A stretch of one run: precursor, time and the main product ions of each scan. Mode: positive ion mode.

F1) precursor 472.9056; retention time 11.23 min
{(117.0522, 30),(123.0418, 21),(129.9857, 18),(135.0045, 100),(146.9850, 24),(158.9630, 24),(185.0212, 19),(197.9717, 22),(200.9522, 76),(201.9595, 17),(226.9487, 24),(244.9054, 30),(271.1137, 28),(294.9646, 18),(295.0945, 18),(362.9586, 23),(371.3749, 20),(469.4015, 8),(471.2747, 7),(471.3333, 22),(471.3631, 26)}

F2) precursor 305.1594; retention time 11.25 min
{(91.0585, 29),(92.0563, 35),(212.2364, 68),(288.1444, 28),(305.1583, 100)}

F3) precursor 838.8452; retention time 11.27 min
{(90.9768, 8),(135.0030, 7),(137.0607, 9),(173.0807, 53),(174.0837, 9),(174.1279, 9),(175.1277, 12),(176.1472, 10),(177.1479, 7),(200.9511, 7),(208.0005, 9),(226.9543, 51),(227.9587, 9),(270.9760, 7),(294.9420, 14),(295.9485, 11),(296.9538, 7),(338.2923, 11),(362.9281, 65),(363.9205, 11),(367.0727, 7),(430.9177, 100),(431.9214, 10),(432.9144, 8),(446.9319, 8),(482.8590, 8),(498.9085, 24),(540.9215, 10),(566.9003, 26),(634.9083, 9),(694.8290, 10),(702.8787, 8),(770.8440, 8),(828.8190, 8),(835.5707, 8),(835.6628, 7)}

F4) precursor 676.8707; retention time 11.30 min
{(135.0203, 19),(140.1488, 14),(150.1263, 14),(165.0166, 14),(185.0537, 20),(200.9555, 100),(226.9529, 65),(255.1227, 17),(267.1631, 14),(268.9406, 14),(268.9683, 17),(269.9549, 12),(270.9805, 72),(272.0484, 16),(273.1887, 15),(296.3300, 13),(301.2140, 14),(335.1953, 15),(336.9308, 80),(338.9588, 13),(340.2461, 13),(363.9489, 14),(366.9005, 20),(379.8993, 12),(404.9203, 21),(406.9596, 12),(446.0530, 16),(451.8766, 13),(497.3098, 16),(518.8140, 16),(551.3161, 13),(638.4767, 13),(645.5719, 13),(663.4559, 16),(674.4478, 14),(675.1095, 12)}

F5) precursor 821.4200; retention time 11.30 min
{(132.9975, 38),(158.9627, 32),(161.1048, 30),(165.1470, 38),(183.0961, 26),(184.0749, 25),(200.9502, 33),(226.9530, 100),(247.0560, 23),(294.9509, 25),(362.9180, 29),(397.2303, 28),(404.9586, 27),(411.4403, 23),(420.8878, 27),(422.8704, 25),(434.9134, 24),(437.2282, 35),(481.1812, 24),(525.8459, 32),(558.8417, 28),(592.8657, 28),(605.8973, 25),(624.8568, 25),(639.8806, 26),(685.4388, 69),(686.4465, 32),(688.6421, 26),(753.5423, 23),(754.5096, 28),(761.5616, 24),(763.5852, 28),(778.0717, 31),(786.5941, 23),(817.5190, 26),(818.6119, 24)}

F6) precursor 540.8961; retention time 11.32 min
{(90.9768, 14),(129.9887, 34),(132.9952, 10),(133.1329, 10),(133.9885, 10),(135.0027, 12),(136.0026, 17),(158.9663, 17),(163.0488, 13),(200.9535, 100),(201.9510, 17),(202.9932, 13),(220.9009, 17),(221.1228, 12),(232.9154, 18),(254.2874, 13),(264.2855, 11),(265.9675, 10),(269.1021, 11),(270.9859, 11),(282.3095, 15),(304.1440, 13),(311.2938, 10),(318.2070, 14),(356.9250, 11),(366.9050, 10),(370.2061, 10),(432.8448, 11),(436.4878, 10),(494.5247, 27),(494.5575, 14),(506.8797, 13),(538.5819, 13),(538.6465, 17),(539.0762, 19),(539.3489, 14)}

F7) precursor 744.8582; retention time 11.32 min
{(158.9690, 34),(197.9773, 30),(200.9549, 36),(226.9536, 100),(242.9280, 24),(249.1564, 24),(265.9611, 23),(268.9715, 27),(270.9840, 78),(294.9201, 27),(333.9556, 26),(336.9297, 63),(379.2944, 29),(399.0172, 35),(401.9424, 27),(404.9123, 61),(410.8713, 23),(430.9160, 43),(469.9227, 49),(472.9090, 79),(476.9384, 24),(494.5840, 23),(498.8910, 29),(498.9221, 23),(537.9105, 36),(540.8926, 33),(541.8754, 24),(543.0714, 28),(587.1228, 23),(630.9708, 36),(634.8962, 24),(659.8082, 28),(687.4310, 24),(709.3835, 24),(742.5716, 25),(742.6151, 27)}

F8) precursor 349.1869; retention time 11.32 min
{(144.9341, 26),(177.8718, 3),(232.0627, 23),(242.0546, 22),(256.2620, 29),(261.1339, 23),(285.1086, 26),(291.1827, 22),(347.2235, 18),(349.1848, 100)}

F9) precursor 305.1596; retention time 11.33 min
{(91.0532, 33),(144.9892, 32),(155.0900, 15),(172.0698, 27),(206.1042, 32),(212.2398, 100),(213.2306, 18),(275.1569, 19),(305.1597, 43)}

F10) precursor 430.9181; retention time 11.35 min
{(90.9820, 7),(91.9876, 6),(109.1045, 4),(123.0431, 8),(158.9650, 100),(159.1964, 6),(159.9691, 11),(179.1321, 5),(226.9518, 27),(228.9694, 6),(249.1469, 7),(287.1521, 6),(300.8798, 5),(301.1422, 5),(309.2710, 4),(311.3008, 5),(341.1645, 6),(363.2545, 7),(385.3064, 7),(429.2500, 6),(429.3298, 11)}

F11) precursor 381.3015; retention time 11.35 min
{(98.8906, 5),(107.9662, 89),(158.9636, 100),(175.9553, 73),(176.0662, 39),(179.1002, 40),(196.9845, 38),(222.8961, 38),(226.9553, 56),(226.9853, 57),(245.0549, 51),(267.1631, 37),(313.1611, 46),(321.1355, 29),(361.1183, 41)}

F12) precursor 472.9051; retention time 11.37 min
{(90.9825, 20),(129.9851, 74),(132.9906, 15),(135.0028, 100),(136.0072, 22),(158.9680, 28),(197.9745, 20),(198.9951, 21),(199.7679, 6),(200.9525, 42),(270.9760, 12),(271.1038, 21),(271.1268, 16),(271.9860, 20),(325.1675, 22),(342.9202, 5),(407.2085, 26),(431.2976, 6),(432.4225, 16),(454.2446, 24),(470.3851, 13),(471.3395, 21),(471.3812, 25)}

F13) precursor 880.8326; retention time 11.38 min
{(158.9669, 48),(217.1039, 85),(226.9525, 78),(336.9311, 77),(362.8790, 46),(362.9304, 42),(381.3087, 47),(430.9146, 48),(431.1695, 42),(469.9296, 41),(474.9489, 100),(491.9187, 38),(498.9049, 39),(529.8879, 44),(540.8937, 51),(566.9090, 71),(582.9012, 43),(605.8954, 68),(606.9235, 44),(608.8890, 63),(673.9045, 45),(674.8871, 49),(676.8666, 42),(677.8721, 77),(679.8908, 44),(681.2252, 40),(702.8681, 42),(723.4678, 39),(742.5850, 74),(770.8385, 40),(771.8445, 56),(798.4662, 45),(810.6202, 61),(811.6146, 40),(815.7901, 47),(878.6025, 70)}

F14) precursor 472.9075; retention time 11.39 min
{(109.1045, 20),(129.9890, 35),(131.0059, 5),(131.9964, 21),(135.0040, 100),(142.9427, 26),(158.9653, 61),(193.0878, 17),(200.9536, 45),(201.9510, 18),(203.0649, 19),(230.9302, 16),(235.1349, 10),(265.9641, 15),(270.9695, 17),(271.1792, 8),(297.1321, 24),(310.9182, 11),(312.8724, 10),(390.2876, 18),(413.2683, 16),(429.2953, 14),(432.4391, 14),(471.3305, 19)}

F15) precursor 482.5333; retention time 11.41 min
{(134.9995, 12),(158.9671, 14),(177.0896, 8),(217.1104, 10),(226.2453, 6),(230.9302, 5),(242.2931, 12),(253.1018, 10),(254.2860, 12),(255.2944, 10),(258.2794, 12),(259.2894, 13),(275.1296, 13),(282.3124, 12),(283.0859, 7),(283.3237, 10),(293.1387, 8),(311.1252, 9),(315.1435, 5),(352.9618, 12),(438.4484, 5),(464.5116, 14),(478.8571, 9),(479.3842, 4),(480.2866, 8),(480.4567, 8),(480.5623, 10),(480.9891, 8),(482.5374, 100)}

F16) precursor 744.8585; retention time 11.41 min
{(135.0064, 43),(150.1287, 25),(158.9625, 33),(167.0733, 22),(184.0739, 39),(185.9943, 23),(200.9525, 32),(226.9552, 63),(248.9365, 18),(265.9649, 78),(270.9784, 100),(296.9949, 26),(308.9141, 18),(332.9545, 23),(336.9296, 87),(362.9473, 50),(404.9196, 39),(421.2676, 24),(430.9153, 33),(440.2714, 18),(446.8984, 22),(449.9284, 17),(452.9010, 21),(474.9498, 18),(474.9648, 33),(522.2785, 17),(555.9614, 24),(592.8463, 23),(602.5042, 18),(607.4973, 19),(659.2919, 19),(683.5076, 28),(683.5490, 18),(733.8036, 21),(742.5710, 30),(742.8400, 18)}

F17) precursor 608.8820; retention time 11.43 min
{(135.0009, 22),(135.0272, 10),(150.1287, 12),(158.9642, 22),(179.0656, 24),(197.9760, 23),(200.9531, 100),(204.1006, 17),(226.9490, 29),(233.1068, 10),(257.0623, 10),(265.9661, 10),(267.0557, 12),(268.9626, 14),(269.9745, 9),(270.9838, 22),(282.3105, 12),(294.9391, 13),(298.9084, 11),(311.9297, 12),(336.9270, 22),(353.1600, 10),(355.0737, 10),(358.8640, 9),(401.9884, 10),(402.8468, 19),(431.9385, 11),(492.5413, 11),(537.8708, 13),(556.8628, 14),(561.7012, 11),(606.4385, 9),(606.4872, 12),(606.6000, 13),(606.7520, 12),(607.3453, 23)}

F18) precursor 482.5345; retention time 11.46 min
{(140.9628, 8),(170.0473, 13),(172.1168, 14),(175.0351, 16),(191.0633, 11),(195.1174, 14),(200.9596, 12),(208.9426, 12),(213.0127, 9),(226.2633, 19),(226.9613, 10),(240.2775, 9),(240.9165, 9),(247.2156, 14),(254.2840, 24),(255.2817, 15),(258.2852, 24),(259.2840, 14),(264.9297, 10),(268.2930, 9),(282.1791, 15),(282.3196, 16),(286.3197, 14),(326.1983, 14),(350.9678, 12),(416.4572, 9),(438.4609, 9),(439.4823, 11),(441.2491, 9),(441.3160, 12),(464.3401, 9),(464.5255, 19),(465.5284, 10),(480.2699, 10),(480.5745, 10),(482.5341, 100)}

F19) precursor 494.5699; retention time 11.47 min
{(111.1177, 2),(158.9655, 7),(161.1889, 2),(162.9421, 2),(177.1135, 3),(179.1028, 2),(190.9312, 3),(218.9205, 2),(240.9134, 2),(242.2907, 2),(254.3032, 3),(270.3114, 2),(270.3343, 2),(287.1554, 3),(289.9140, 3),(292.0052, 3),(298.9187, 2),(310.9076, 2),(325.9287, 2),(357.1468, 2),(358.0011, 1),(376.1652, 2),(387.3287, 2),(419.2929, 1),(419.8717, 3),(430.3764, 2),(490.7805, 1),(492.0291, 3),(492.3194, 2),(494.5709, 100)}

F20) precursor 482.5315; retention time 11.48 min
{(129.9919, 15),(158.9705, 18),(182.1843, 13),(190.9202, 18),(208.9627, 13),(226.2513, 32),(230.0721, 15),(230.2563, 27),(235.1319, 14),(240.2698, 14),(241.2688, 6),(254.2900, 14),(255.2912, 17),(255.9308, 19),(258.2922, 15),(259.2847, 11),(282.3203, 13),(288.3100, 11),(298.9187, 12),(315.1471, 12),(345.1239, 13),(345.9526, 15),(350.9735, 28),(352.4012, 9),(352.9730, 10),(357.1468, 13),(363.0989, 10),(416.1405, 19),(416.8432, 13),(435.2496, 6),(441.3160, 7),(447.2812, 12),(449.2659, 9),(464.5195, 43),(480.5583, 8),(482.5348, 100)}

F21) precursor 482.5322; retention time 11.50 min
{(107.9662, 9),(122.0966, 5),(140.9606, 10),(165.9280, 5),(199.0962, 8),(200.9567, 7),(208.9454, 10),(211.0421, 9),(226.2590, 10),(228.2554, 5),(230.2533, 8),(232.9337, 6),(240.2746, 9),(253.1145, 6),(254.2859, 22),(255.2966, 8),(258.2784, 17),(259.2751, 8),(265.9641, 11),(277.1834, 7),(282.3108, 17),(286.3096, 5),(353.3882, 8),(368.9167, 6),(370.2482, 6),(381.4253, 6),(408.4585, 7),(443.2916, 5),(464.5140, 13),(464.5311, 17),(465.0153, 8),(465.5194, 9),(465.9025, 3),(467.5320, 7),(480.5446, 6),(482.5329, 100)}

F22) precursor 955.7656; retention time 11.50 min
{(135.0018, 39),(150.1311, 47),(158.9630, 81),(200.9539, 81),(226.9529, 74),(265.9685, 36),(270.9806, 41),(278.1053, 43),(285.1355, 39),(294.9403, 45),(294.9580, 45),(295.9498, 46),(313.1223, 41),(314.0140, 37),(389.0854, 35),(420.8960, 40),(434.8926, 37),(439.8831, 36),(464.9150, 36),(465.2154, 36),(486.9215, 36),(540.8752, 37),(570.8737, 100),(626.9031, 39),(638.8640, 35),(683.0288, 40),(686.4086, 40),(689.5198, 41),(709.3252, 40),(749.2653, 40),(753.7717, 37),(776.8398, 36),(777.7942, 35),(815.9492, 37),(817.5134, 36),(955.7689, 76)}

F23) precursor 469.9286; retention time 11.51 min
{(90.9749, 22),(128.9570, 18),(129.9870, 100),(158.9657, 39),(189.0275, 17),(193.0850, 18),(197.0292, 22),(197.9785, 21),(200.9526, 81),(222.9079, 15),(223.0922, 23),(240.9165, 17),(262.9025, 17),(271.9073, 21),(309.8978, 15),(325.1244, 22),(332.9037, 14),(338.9478, 15),(385.1658, 16),(386.1038, 13),(389.1090, 18),(399.2001, 10),(426.1672, 18),(433.6609, 9),(434.7764, 7),(467.3298, 22),(467.3728, 15),(468.2509, 12)}

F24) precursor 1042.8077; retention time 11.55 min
{(135.0041, 21),(201.9595, 22),(226.9534, 36),(294.9335, 22),(298.0316, 22),(305.9793, 20),(307.0595, 27),(332.9182, 22),(362.9334, 60),(430.9199, 100),(498.9026, 23),(499.9095, 21),(500.9646, 21),(566.8941, 44),(590.7596, 23),(617.3524, 22),(634.8833, 30),(637.9790, 21),(686.4555, 20),(702.8796, 62),(744.4735, 23),(744.8132, 33),(770.8503, 24),(774.5949, 28),(774.8331, 29),(833.7711, 25),(838.8469, 19),(848.5416, 20),(906.5076, 21),(906.7798, 20),(907.2113, 20),(912.5001, 19),(931.7239, 21),(933.7966, 23),(936.7181, 24),(994.7050, 23)}

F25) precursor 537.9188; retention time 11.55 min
{(116.0531, 15),(122.1032, 17),(129.9891, 80),(135.0018, 11),(158.9636, 30),(162.0592, 11),(177.0499, 11),(197.9807, 18),(200.9549, 100),(203.2286, 13),(214.2577, 11),(226.9577, 45),(228.0149, 13),(230.9242, 34),(242.0484, 16),(249.1501, 7),(265.9678, 14),(270.9826, 13),(298.2413, 17),(330.8914, 12),(336.2236, 12),(336.9207, 10),(361.2658, 14),(362.9435, 14),(420.8796, 10),(434.8760, 11),(437.1991, 12),(467.3771, 7),(468.5223, 10),(472.8010, 12),(477.2297, 13),(487.3344, 13),(489.2650, 12),(489.8551, 10),(535.3030, 10),(536.3073, 11)}

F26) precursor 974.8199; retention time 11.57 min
{(158.9655, 39),(200.9539, 24),(226.9515, 100),(233.1190, 21),(242.9255, 20),(256.9570, 22),(265.9641, 22),(270.9760, 21),(309.1205, 27),(312.9181, 20),(343.1745, 19),(362.9324, 27),(430.9193, 72),(431.9178, 43),(433.9252, 20),(433.9759, 19),(435.1873, 20),(498.8998, 40),(516.8983, 23),(546.3692, 22),(566.8917, 96),(566.8971, 94),(605.1450, 22),(632.6467, 22),(634.8802, 40),(635.8816, 19),(698.8112, 24),(702.8652, 28),(721.7719, 19),(725.8036, 20),(738.3122, 18),(792.8132, 19),(793.7941, 19),(819.7968, 18),(867.1592, 20),(956.7234, 18)}

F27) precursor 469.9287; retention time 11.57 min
{(129.9878, 100),(158.9680, 41),(175.0825, 11),(179.0742, 35),(197.9745, 35),(200.9559, 59),(204.1745, 11),(216.0560, 16),(226.9433, 28),(237.1105, 36),(242.0515, 26),(259.1181, 21),(263.1284, 33),(265.9694, 60),(267.0590, 32),(267.9704, 37),(269.0564, 19),(297.2042, 29),(357.3123, 34),(368.3588, 22),(399.2080, 9),(401.3582, 28),(419.8351, 31),(428.1909, 20),(464.7991, 16),(465.2283, 9)}

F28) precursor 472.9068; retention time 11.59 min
{(121.0279, 36),(123.0352, 31),(129.9907, 25),(132.9975, 47),(135.0027, 83),(158.9633, 23),(197.9717, 33),(200.9551, 100),(201.9793, 25),(265.9673, 20),(268.9585, 23),(299.2010, 21),(310.9217, 25),(312.8688, 19),(330.1823, 20),(386.8432, 23),(399.1563, 25),(401.2545, 27),(412.2037, 29),(414.2913, 23),(417.2415, 26),(420.8755, 26),(425.3171, 19),(444.3691, 22),(470.3247, 27),(470.3808, 16),(471.3256, 48)}

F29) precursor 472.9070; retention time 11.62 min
{(123.0837, 34),(129.9877, 63),(135.0043, 98),(135.9399, 25),(140.9628, 42),(158.9655, 100),(190.1263, 31),(200.9530, 58),(215.1326, 23),(226.9523, 28),(230.9272, 25),(239.9660, 12),(240.0554, 33),(268.9421, 23),(270.9775, 48),(280.9168, 29),(285.1019, 22),(289.9174, 23),(294.1755, 33),(309.9083, 23),(312.8864, 19),(338.0727, 34),(369.2838, 25),(398.8701, 36),(405.3111, 10),(454.2955, 31),(470.3635, 18),(471.2099, 27),(471.2401, 32),(471.3265, 45)}

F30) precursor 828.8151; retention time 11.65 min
{(90.9749, 36),(129.9851, 36),(135.0072, 45),(151.1277, 33),(158.9643, 62),(184.0758, 83),(186.0785, 35),(197.9801, 56),(200.9511, 31),(226.9566, 97),(242.9286, 34),(268.1431, 31),(275.0867, 42),(287.0812, 40),(333.1361, 34),(353.9233, 38),(360.1809, 39),(402.9387, 34),(404.9160, 31),(420.8887, 100),(423.8654, 48),(430.9153, 38),(488.8779, 32),(489.8815, 36),(492.0953, 36),(546.9276, 37),(555.0327, 41),(558.9311, 38),(608.8765, 35),(619.5323, 38),(761.5945, 40),(765.6588, 35),(767.5709, 35),(770.4820, 44),(826.3743, 36),(826.5830, 49)}

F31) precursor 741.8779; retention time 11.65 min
{(135.0041, 24),(158.9228, 24),(158.9656, 44),(184.0736, 35),(197.9857, 19),(200.9513, 26),(202.9762, 22),(211.0421, 24),(221.9818, 18),(226.9527, 87),(260.9506, 20),(265.9626, 68),(270.9741, 19),(294.9441, 30),(325.1352, 19),(336.9313, 100),(337.9336, 19),(366.9164, 22),(373.2066, 24),(378.9030, 26),(381.2995, 21),(401.9389, 24),(437.1908, 19),(469.9252, 23),(469.9579, 24),(473.2079, 19),(493.8540, 19),(540.8979, 17),(571.9451, 22),(671.6029, 22),(672.5419, 21),(684.4963, 19),(695.4948, 27),(704.7530, 23),(722.3762, 18),(738.5555, 25)}

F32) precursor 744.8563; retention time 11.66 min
{(120.9885, 15),(129.9882, 16),(155.1817, 16),(158.9667, 41),(177.0843, 16),(183.1014, 18),(184.0753, 28),(185.0869, 23),(200.9555, 18),(216.9257, 15),(226.9535, 49),(265.9650, 100),(266.9730, 17),(268.9585, 16),(270.9860, 31),(294.9383, 14),(295.9464, 18),(333.9441, 17),(336.9294, 47),(362.9272, 29),(365.9145, 16),(366.9088, 15),(383.3127, 14),(401.9408, 23),(404.9145, 16),(434.7723, 14),(434.8885, 15),(472.9093, 26),(476.3823, 19),(481.2641, 17),(482.5529, 15),(500.8310, 14),(647.1556, 20),(669.9020, 17),(730.8738, 14),(742.9647, 23)}

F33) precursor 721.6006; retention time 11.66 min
{(135.0049, 29),(158.9643, 33),(174.9535, 18),(184.0755, 29),(200.9475, 27),(201.0160, 21),(204.0266, 19),(216.9227, 21),(226.9522, 83),(242.9240, 45),(244.9802, 16),(289.1148, 16),(310.9265, 21),(331.1123, 14),(347.0047, 19),(361.2733, 16),(362.9363, 31),(363.9337, 18),(366.9202, 16),(378.9185, 21),(379.9349, 14),(404.9146, 14),(430.9197, 33),(431.9178, 15),(437.3281, 24),(451.0562, 14),(453.8842, 14),(489.0493, 17),(490.8599, 15),(503.8821, 15),(514.8822, 15),(541.4724, 15),(650.4709, 14),(718.4127, 14),(718.4633, 19),(721.5983, 100)}

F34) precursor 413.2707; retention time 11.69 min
{(140.9683, 27),(150.1277, 100),(151.0348, 11),(151.1595, 6),(159.0332, 12),(197.9745, 19),(226.1585, 9),(230.1023, 15),(230.9272, 19),(327.2019, 15),(343.2225, 11),(345.1646, 19),(346.2451, 16),(353.2198, 17),(371.9734, 23),(372.1743, 22),(410.3430, 19),(411.2184, 12),(411.3031, 4)}

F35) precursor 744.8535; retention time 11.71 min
{(129.9874, 15),(135.0018, 20),(181.0846, 15),(183.0908, 15),(184.0732, 41),(197.9773, 20),(200.9527, 71),(216.9304, 28),(226.9505, 50),(227.9518, 38),(265.9655, 68),(266.9602, 15),(270.9815, 74),(271.9762, 21),(294.9531, 19),(311.0305, 15),(321.3210, 17),(333.9557, 51),(336.9307, 100),(337.9222, 15),(352.8832, 18),(362.9457, 21),(401.2785, 23),(401.9342, 30),(404.9177, 31),(406.9566, 21),(408.9775, 20),(438.2026, 16),(539.3073, 21),(540.8983, 26),(619.5312, 18),(620.5510, 16),(631.8810, 18),(660.8207, 18),(706.3986, 15),(742.5886, 20)}

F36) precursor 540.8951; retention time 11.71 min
{(90.9787, 22),(115.0412, 20),(129.9861, 26),(135.0006, 14),(158.9645, 27),(198.9951, 13),(199.9649, 10),(199.9846, 11),(200.9552, 100),(203.0612, 16),(209.0778, 13),(226.9546, 28),(229.9574, 12),(230.9333, 17),(235.1410, 21),(243.9440, 14),(245.1640, 10),(250.0399, 13),(261.1789, 12),(265.9709, 35),(266.9712, 17),(268.2963, 19),(268.9323, 14),(270.9760, 12),(286.3298, 14),(298.3134, 17),(337.9300, 17),(338.3984, 17),(338.9734, 16),(449.9579, 18),(453.1594, 11),(481.2816, 15),(483.5286, 11),(498.2777, 15),(538.6003, 10),(538.6327, 18)}

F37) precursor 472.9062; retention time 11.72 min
{(116.0467, 34),(129.9902, 44),(130.9967, 57),(132.9687, 35),(135.0034, 100),(144.9532, 38),(150.9785, 36),(158.9630, 36),(161.0171, 44),(172.1142, 50),(191.0302, 31),(199.0344, 37),(200.9500, 39),(203.0612, 34),(220.1502, 39),(265.9738, 37),(276.1307, 33),(277.1834, 27),(295.1081, 34),(301.0386, 43),(384.8573, 36),(441.3244, 24),(471.2315, 39),(471.3274, 33)}

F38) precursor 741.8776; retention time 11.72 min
{(129.9896, 23),(147.0067, 24),(158.9590, 25),(164.1460, 25),(184.0803, 25),(200.9530, 100),(226.9543, 92),(229.1885, 23),(244.9989, 23),(255.0337, 31),(265.9678, 37),(270.9750, 29),(273.7712, 31),(312.0597, 29),(333.9548, 26),(336.9308, 47),(361.2809, 27),(381.2970, 31),(401.9346, 63),(404.9230, 47),(430.9174, 36),(435.9059, 23),(443.9287, 23),(447.9044, 24),(469.9233, 23),(472.8097, 25),(472.9309, 26),(492.8549, 26),(498.9221, 50),(619.5648, 25),(671.5609, 24),(683.5143, 27),(703.4592, 26),(714.1196, 25),(717.7247, 24),(727.7995, 23)}

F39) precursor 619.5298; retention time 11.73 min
{(123.0440, 13),(140.9581, 13),(144.0035, 15),(145.9590, 12),(174.9377, 14),(179.0629, 14),(193.0878, 12),(200.9549, 24),(226.9533, 29),(242.9379, 11),(254.2811, 14),(260.9313, 18),(265.9641, 13),(282.9586, 12),(294.9406, 11),(310.3534, 11),(313.2668, 24),(325.1459, 10),(329.2390, 15),(335.2718, 12),(338.9148, 10),(342.3160, 11),(362.9359, 15),(363.2848, 20),(363.3190, 11),(404.9289, 12),(417.1805, 11),(434.0713, 11),(434.9026, 12),(436.8496, 11),(616.4908, 12),(616.6603, 10),(617.3559, 11),(617.4502, 10),(617.4843, 18),(619.5334, 100)}

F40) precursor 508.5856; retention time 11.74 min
{(98.1065, 16),(129.9889, 33),(130.9717, 10),(158.9630, 9),(179.0789, 22),(199.0737, 10),(200.9539, 13),(217.1192, 8),(226.9523, 15),(232.9124, 20),(240.9227, 23),(256.8932, 15),(275.1230, 18),(289.0641, 13),(298.9187, 15),(303.1868, 10),(304.9741, 17),(314.8927, 11),(319.1378, 12),(337.2023, 19),(348.1438, 4),(362.8639, 11),(366.9050, 19),(367.9083, 15),(371.1750, 18),(383.2114, 15),(410.7987, 15),(458.1298, 8),(481.3078, 19),(484.0493, 11),(492.5678, 12),(505.7646, 6),(506.3619, 6),(506.5706, 14),(508.5830, 100)}

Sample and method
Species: Homo sapiens
Acquired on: maXis
Clinical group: cystic fibrosis
Material: sputum
Method: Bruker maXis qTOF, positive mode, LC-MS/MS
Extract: ethyl acetate then methanol
Study: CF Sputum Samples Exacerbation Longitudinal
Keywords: cystic fibrosis, sputum
Repository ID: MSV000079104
